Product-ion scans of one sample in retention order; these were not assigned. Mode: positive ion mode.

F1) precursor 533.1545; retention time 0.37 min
- ++++ [over 60%]: 362.096
- +++ [25 to 60%]: 191.039, 272.065, 353.091
- ++ [5 to 25%]: 182.034, 200.044, 242.052, 261.031, 263.060, 281.070, 321.050, 344.086, 354.093, 363.096

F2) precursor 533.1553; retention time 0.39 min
- ++++ [over 60%]: 362.097
- +++ [25 to 60%]: 191.039, 272.065, 281.070, 353.091
- ++ [5 to 25%]: 182.033, 200.044, 261.029, 263.058, 279.038, 321.050, 344.086, 363.064, 363.098

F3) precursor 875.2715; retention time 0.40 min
- ++++ [over 60%]: 362.097
- ++ [5 to 25%]: 353.090, 363.099, 533.155
- + [up to 5%]: 533.658

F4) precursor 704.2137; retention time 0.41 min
- ++++ [over 60%]: 365.105
- ++ [5 to 25%]: 163.060, 362.097, 366.110
- + [up to 5%]: 145.049, 325.114, 353.092

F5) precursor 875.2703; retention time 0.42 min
- ++++ [over 60%]: 362.097
- ++ [5 to 25%]: 353.093, 363.101, 533.156, 533.659

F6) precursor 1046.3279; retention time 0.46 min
- ++++ [over 60%]: 362.096
- +++ [25 to 60%]: 365.105, 533.155
- ++ [5 to 25%]: 163.060, 325.114, 343.127, 363.102, 533.655, 534.155

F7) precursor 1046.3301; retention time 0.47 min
- ++++ [over 60%]: 362.097
- +++ [25 to 60%]: 365.107, 533.153
- ++ [5 to 25%]: 163.061, 325.113, 343.121, 363.099, 533.657, 534.159
- + [up to 5%]: 326.119

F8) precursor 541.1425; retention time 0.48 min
- ++++ [over 60%]: 277.000
- +++ [25 to 60%]: 337.018, 379.031, 397.041
- ++ [5 to 25%]: 97.030, 145.047, 186.972, 198.970, 216.977, 272.064, 275.004, 288.997, 295.014, 318.999

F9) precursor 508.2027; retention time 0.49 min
- ++++ [over 60%]: 120.081, 166.085
- ++ [5 to 25%]: 103.055, 121.083, 131.050, 149.057, 167.090, 191.037, 365.103
- + [up to 5%]: 145.050, 152.079, 264.062, 293.110, 362.088

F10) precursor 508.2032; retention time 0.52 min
- ++++ [over 60%]: 120.081, 166.086
- ++ [5 to 25%]: 121.084, 138.054, 149.060, 163.060, 167.090, 191.036, 365.105
- + [up to 5%]: 131.049, 322.055

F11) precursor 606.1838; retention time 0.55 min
- ++++ [over 60%]: 362.095
- +++ [25 to 60%]: 272.065, 435.124
- ++ [5 to 25%]: 191.041, 200.043, 263.063, 264.067, 281.072, 321.044, 344.090, 353.091, 355.097, 365.105, 436.136

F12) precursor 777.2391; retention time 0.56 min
- ++++ [over 60%]: 435.126
- +++ [25 to 60%]: 362.099
- ++ [5 to 25%]: 263.060, 353.094, 363.105, 365.109, 397.042, 398.046, 433.024, 435.009, 436.125
- + [up to 5%]: 200.042, 254.066, 319.004

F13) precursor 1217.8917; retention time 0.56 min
- ++++ [over 60%]: 362.097
- +++ [25 to 60%]: 533.153, 533.657
- ++ [5 to 25%]: 325.112, 343.128, 360.151, 363.100, 365.104, 366.139, 534.162, 704.217, 876.287
- + [up to 5%]: 534.663, 704.710

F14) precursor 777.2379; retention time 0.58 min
- ++++ [over 60%]: 362.098, 435.126
- +++ [25 to 60%]: 433.020
- ++ [5 to 25%]: 272.065, 276.999, 281.073, 295.008, 353.091, 363.098, 365.111, 379.033, 397.040, 435.017, 436.133

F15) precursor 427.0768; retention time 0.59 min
- ++++ [over 60%]: 261.029, 279.039
- ++ [5 to 25%]: 159.000, 170.032, 170.997, 177.003, 189.010, 201.005, 203.021, 219.020, 237.033, 262.026, 280.039, 297.049

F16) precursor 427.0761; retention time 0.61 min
- ++++ [over 60%]: 261.027, 279.037
- ++ [5 to 25%]: 161.015, 170.996, 174.045, 182.992, 189.012, 200.997, 203.022, 207.018, 213.013, 219.023, 237.028, 297.050

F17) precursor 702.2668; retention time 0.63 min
- ++++ [over 60%]: 362.096
- +++ [25 to 60%]: 163.060
- ++ [5 to 25%]: 145.048, 272.063, 281.072, 325.114, 343.124, 353.092, 363.097, 365.106
- + [up to 5%]: 127.040, 200.045, 263.058, 326.116

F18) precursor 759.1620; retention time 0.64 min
- ++++ [over 60%]: 321.050, 435.057, 483.105
- +++ [25 to 60%]: 261.027, 279.037, 417.045, 603.145
- ++ [5 to 25%]: 322.059, 325.044, 393.067, 419.041, 436.063, 437.069, 484.109

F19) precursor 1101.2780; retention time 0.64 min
- ++++ [over 60%]: 603.144
- +++ [25 to 60%]: 483.101, 759.160
- ++ [5 to 25%]: 321.048, 365.108, 417.048, 419.043, 435.061, 437.053, 604.149, 723.186, 724.193, 760.173, 761.159

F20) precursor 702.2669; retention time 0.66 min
- ++++ [over 60%]: 362.097
- +++ [25 to 60%]: 163.059
- ++ [5 to 25%]: 145.050, 281.076, 325.114, 343.122, 353.092, 363.095, 365.104
- + [up to 5%]: 91.041, 191.039, 272.063

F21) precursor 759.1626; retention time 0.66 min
- ++++ [over 60%]: 321.051, 435.055, 483.102
- +++ [25 to 60%]: 279.039, 417.047, 603.148
- ++ [5 to 25%]: 280.048, 322.053, 393.075, 418.046, 419.044, 437.055, 484.107, 604.154

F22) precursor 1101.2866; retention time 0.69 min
- ++++ [over 60%]: 603.142
- ++ [5 to 25%]: 321.052, 365.106, 417.047, 417.080, 435.055, 436.058, 437.058, 483.102, 604.154, 723.188, 759.158, 760.157, 761.158

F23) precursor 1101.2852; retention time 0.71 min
- ++++ [over 60%]: 603.150
- +++ [25 to 60%]: 365.104, 435.062, 483.100, 759.168
- ++ [5 to 25%]: 279.042, 417.051, 437.054, 484.115, 604.149, 605.153, 648.596, 723.185, 760.166

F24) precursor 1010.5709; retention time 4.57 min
- ++++ [over 60%]: 169.133, 197.129, 205.119, 298.179, 325.186, 396.225, 862.478
- +++ [25 to 60%]: 110.073, 211.142, 280.165, 426.234, 448.233, 509.306, 572.330

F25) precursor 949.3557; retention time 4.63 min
- ++++ [over 60%]: 183.151, 185.165, 211.143, 213.160, 226.119, 310.211, 354.178, 453.246
- +++ [25 to 60%]: 136.075, 205.121, 325.189, 448.230, 552.316, 862.485

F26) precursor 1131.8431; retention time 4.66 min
- ++++ [over 60%]: 183.147, 205.116, 211.146, 213.161, 280.166, 310.212, 354.178, 423.296, 426.235, 552.314, 572.332
- +++ [25 to 60%]: 197.129, 298.179, 453.249

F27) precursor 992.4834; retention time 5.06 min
- ++++ [over 60%]: 183.148, 226.120
- +++ [25 to 60%]: 169.133, 198.124, 211.145, 323.169, 327.165, 436.254, 470.243, 511.290, 624.374, 640.378, 753.441
- ++ [5 to 25%]: 507.222

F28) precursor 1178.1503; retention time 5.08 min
- ++++ [over 60%]: 226.119
- +++ [25 to 60%]: 323.170, 341.183, 436.254
- ++ [5 to 25%]: 101.069, 183.148, 198.125, 211.144, 227.119, 342.187, 470.237, 640.374, 905.496, 1060.622

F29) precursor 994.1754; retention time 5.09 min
- ++++ [over 60%]: 183.149, 211.143, 226.120
- +++ [25 to 60%]: 198.124, 217.132, 323.171, 354.180, 436.254, 507.226, 640.378, 640.887
- ++ [5 to 25%]: 181.095, 466.244, 753.442

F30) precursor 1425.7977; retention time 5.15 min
- ++++ [over 60%]: 226.119, 436.255
- +++ [25 to 60%]: 183.149, 323.168, 511.289, 624.370
- ++ [5 to 25%]: 211.142, 327.165, 408.260, 470.242, 598.303, 625.376, 640.885, 697.367

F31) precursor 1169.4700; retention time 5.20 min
- ++++ [over 60%]: 226.119
- +++ [25 to 60%]: 183.151, 211.145, 436.259, 470.244
- ++ [5 to 25%]: 197.129, 227.122, 342.187, 354.177, 426.236, 453.255, 511.278, 624.376, 1143.662

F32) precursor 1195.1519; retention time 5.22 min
- ++++ [over 60%]: 226.119, 286.140
- +++ [25 to 60%]: 183.149, 211.142, 268.129, 323.171, 381.211, 399.224, 436.252, 511.289, 624.383
- ++ [5 to 25%]: 354.177, 507.226, 598.305

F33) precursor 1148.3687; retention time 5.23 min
- ++++ [over 60%]: 183.149, 226.120
- +++ [25 to 60%]: 155.117, 203.120, 211.145, 231.117, 257.124, 260.105, 327.169, 436.254, 470.242, 598.302
- ++ [5 to 25%]: 836.529, 1143.662

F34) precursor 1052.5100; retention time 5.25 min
- ++++ [over 60%]: 203.123, 226.118
- +++ [25 to 60%]: 155.121, 169.132, 183.148, 211.145, 226.153, 323.174, 327.167, 354.176, 453.245, 507.227, 598.299, 624.371

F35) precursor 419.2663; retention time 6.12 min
- ++++ [over 60%]: 247.122, 265.133
- ++ [5 to 25%]: 211.095, 229.113, 248.119, 266.136, 267.137, 283.141, 419.262
- + [up to 5%]: 167.024, 271.112, 364.232, 383.247, 401.251

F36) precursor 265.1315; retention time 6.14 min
- ++++ [over 60%]: 265.132
- +++ [25 to 60%]: 247.124
- ++ [5 to 25%]: 129.068, 157.044, 229.113, 248.124, 254.827
- + [up to 5%]: 153.065, 167.021, 175.058, 192.030, 206.071, 208.031, 247.076

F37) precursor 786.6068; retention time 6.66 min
- ++++ [over 60%]: 184.073
- ++ [5 to 25%]: 185.083, 603.538, 604.537, 606.805
- + [up to 5%]: 162.974, 287.847, 376.771, 459.481, 479.023, 497.013, 690.024, 709.707, 766.996

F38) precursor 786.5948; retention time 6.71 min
- ++++ [over 60%]: 184.074
- ++ [5 to 25%]: 185.078, 603.535, 604.542
- + [up to 5%]: 111.082, 267.971, 350.267, 583.773, 602.544, 622.053, 697.947, 730.949, 771.010, 786.585

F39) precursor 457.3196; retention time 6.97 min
- ++++ [over 60%]: 275.153
- +++ [25 to 60%]: 257.143, 293.163
- ++ [5 to 25%]: 239.133, 258.142, 276.156, 277.188, 294.166, 311.175

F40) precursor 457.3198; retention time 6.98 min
- ++++ [over 60%]: 275.152
- +++ [25 to 60%]: 293.164
- ++ [5 to 25%]: 239.132, 257.143, 276.156, 277.185, 294.164
- + [up to 5%]: 223.156, 258.151

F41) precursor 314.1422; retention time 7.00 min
- ++++ [over 60%]: 275.152
- +++ [25 to 60%]: 239.133, 257.143, 293.164
- ++ [5 to 25%]: 105.033, 131.002, 149.058, 150.944, 215.023, 223.064, 228.872, 271.100, 294.166, 311.175

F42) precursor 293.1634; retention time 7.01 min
- ++++ [over 60%]: 275.151
- +++ [25 to 60%]: 257.143, 293.161
- ++ [5 to 25%]: 127.006, 162.078, 208.084, 239.129, 258.145, 274.123, 276.159
- + [up to 5%]: 107.044, 151.112, 176.936, 253.033

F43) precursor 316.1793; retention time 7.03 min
- ++++ [over 60%]: 275.152
- +++ [25 to 60%]: 239.134, 257.144, 293.161
- ++ [5 to 25%]: 149.060, 173.014, 193.120, 205.003, 221.092, 227.033, 240.031, 276.163, 298.207, 299.167

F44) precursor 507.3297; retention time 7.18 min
- ++++ [over 60%]: 507.328
- ++ [5 to 25%]: 170.998, 207.043, 233.100, 240.133, 246.091, 283.152, 327.130, 348.148, 363.052, 413.178, 452.702, 461.263, 483.063

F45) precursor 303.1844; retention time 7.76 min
- ++++ [over 60%]: 303.183
- +++ [25 to 60%]: 285.171
- ++ [5 to 25%]: 143.077, 177.116, 193.090, 196.988, 244.054, 266.040, 267.053, 267.162, 282.175, 286.183
- + [up to 5%]: 144.982, 177.045

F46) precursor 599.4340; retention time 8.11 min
- ++++ [over 60%]: 337.204
- ++ [5 to 25%]: 319.196, 320.196, 338.206, 355.215

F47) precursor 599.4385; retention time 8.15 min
- ++++ [over 60%]: 337.204
- ++ [5 to 25%]: 313.275, 314.263, 319.195, 320.192, 321.203, 338.209, 355.224
- + [up to 5%]: 216.975, 300.925, 339.224, 353.173, 354.193, 417.312

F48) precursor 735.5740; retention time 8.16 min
- ++++ [over 60%]: 184.074
- +++ [25 to 60%]: 379.282
- ++ [5 to 25%]: 185.078, 380.288
- + [up to 5%]: 86.098, 124.092, 186.078, 357.096, 377.168, 621.839, 660.167

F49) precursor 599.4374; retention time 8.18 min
- ++++ [over 60%]: 337.206
- +++ [25 to 60%]: 319.199
- ++ [5 to 25%]: 159.009, 227.058, 231.016, 301.100, 338.206, 355.218, 356.218, 365.115, 430.076, 431.732, 507.563, 555.091

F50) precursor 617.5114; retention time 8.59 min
- ++++ [over 60%]: 540.001, 617.507
- +++ [25 to 60%]: 195.067, 335.198, 337.169, 354.192, 373.971, 475.991, 477.990, 558.017, 615.586
- ++ [5 to 25%]: 269.084, 313.271, 456.003

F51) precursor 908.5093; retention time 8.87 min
- ++++ [over 60%]: 305.980
- +++ [25 to 60%]: 908.509
- ++ [5 to 25%]: 135.120, 179.184, 184.075, 283.031, 303.984, 306.983, 337.104, 603.527, 605.544, 629.555, 637.257, 905.485

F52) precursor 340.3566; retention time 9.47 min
- ++++ [over 60%]: 340.357
- ++ [5 to 25%]: 155.059, 159.114, 184.071
- + [up to 5%]: 142.121, 264.273, 276.898, 298.319

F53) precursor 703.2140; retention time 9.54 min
- ++++ [over 60%]: 184.074, 299.060, 355.070
- +++ [25 to 60%]: 167.056, 223.064, 225.041, 285.010, 356.070, 357.066, 359.029
- ++ [5 to 25%]: 267.000, 303.018, 341.017, 429.089

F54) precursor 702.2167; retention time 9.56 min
- ++++ [over 60%]: 184.072, 299.061, 355.069
- +++ [25 to 60%]: 223.064, 225.043, 285.009, 356.069, 359.027, 371.097, 429.087
- ++ [5 to 25%]: 339.286, 341.018, 360.028, 373.080

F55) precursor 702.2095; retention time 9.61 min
- ++++ [over 60%]: 184.073, 355.068
- +++ [25 to 60%]: 225.042, 299.059, 339.292, 359.026
- ++ [5 to 25%]: 223.063, 267.001, 285.006, 341.017, 356.073, 357.067, 371.098, 429.105

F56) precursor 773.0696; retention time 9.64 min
- ++++ [over 60%]: 184.074
- +++ [25 to 60%]: 631.561
- ++ [5 to 25%]: 117.090, 125.003, 157.119, 175.135, 185.075, 233.171, 291.231, 447.296, 621.427, 629.553, 632.558, 633.579

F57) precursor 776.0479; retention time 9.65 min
- ++++ [over 60%]: 184.073
- +++ [25 to 60%]: 387.290, 447.290
- ++ [5 to 25%]: 99.082, 115.080, 164.007, 175.135, 331.210, 389.247, 443.262, 503.317, 505.332, 633.591, 679.459

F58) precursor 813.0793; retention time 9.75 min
- ++++ [over 60%]: 184.073
- ++ [5 to 25%]: 117.091, 186.120, 207.996, 233.174, 447.292, 505.331, 621.414, 629.551
- + [up to 5%]: 175.134, 185.076, 448.289, 563.369, 679.474

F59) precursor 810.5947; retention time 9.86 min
- ++++ [over 60%]: 184.072
- ++ [5 to 25%]: 117.099, 146.979, 157.124, 207.995, 233.173, 313.198, 389.249, 447.299, 505.337, 563.389, 621.427, 679.470, 737.493

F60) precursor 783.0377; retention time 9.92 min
- ++++ [over 60%]: 184.073
- ++ [5 to 25%]: 117.092, 185.081, 233.178, 475.283, 533.327, 591.363
- + [up to 5%]: 417.243, 420.261, 592.390, 601.506, 649.401, 702.497, 766.489

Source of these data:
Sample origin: Homo sapiens
Mass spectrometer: maXis
This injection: clinical group: healthy; extract: methanol-water (4:1); method: positive ESI, C18 RP-UPLC, maXis Impact, 5 uL injection; material: breast milk
